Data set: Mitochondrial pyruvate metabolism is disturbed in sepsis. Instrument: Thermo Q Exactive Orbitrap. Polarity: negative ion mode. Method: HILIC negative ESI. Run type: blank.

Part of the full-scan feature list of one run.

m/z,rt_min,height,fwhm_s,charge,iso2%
425.264,23.01,1.7e6,11,1,-
294.131,23.01,1.0e6,13,-,-
310.237,23.01,3.6e5,17,-,-
498.318,23.02,5.6e5,13,-,-
456.279,23.02,3.8e5,11,-,-
312.053,23.02,3.4e5,7,-,-
285.181,23.03,1.5e6,34,1,-
328.048,23.03,8.3e5,16,-,-
401.228,23.03,3.6e5,11,-,-
214.133,23.03,4.2e5,15,-,-
128.108,23.04,1.3e7,3,-,-
125.097,23.04,8.8e5,21,-,-
541.313,23.04,3.1e5,11,-,-
212.137,23.05,6.1e5,11,-,-
214.136,23.05,4.0e5,15,-,-
100.934,23.06,1.0e7,75,-,-
99.009,23.06,9.6e5,26,-,-
194.082,23.06,5.4e5,159,-,-
212.124,23.06,5.0e5,13,-,-
499.302,23.06,4.2e5,25,-,-
299.185,23.06,3.8e5,15,-,-
308.116,23.06,3.5e5,10,-,-
483.307,23.06,3.4e5,17,-,-
310.125,23.06,3.1e5,16,-,-
73.030,23.07,6.5e6,11,-,-
188.093,23.07,2.2e6,34,-,-
241.108,23.07,6.7e5,45,-,-
171.122,23.07,3.6e5,37,-,-
288.144,23.07,3.4e5,60,-,-
512.334,23.09,4.8e5,13,-,-
212.123,23.09,4.1e5,15,-,-
299.204,23.09,3.4e5,60,-,-
439.280,23.10,4.9e6,10,1,-
469.291,23.10,2.3e6,11,1,-
227.142,23.10,1.7e6,15,-,-
511.339,23.10,7.9e5,15,-,-
461.262,23.10,6.0e5,10,-,-
415.244,23.10,5.2e5,13,-,-
284.102,23.10,4.6e5,36,-,-
471.307,23.10,4.4e5,14,-,-
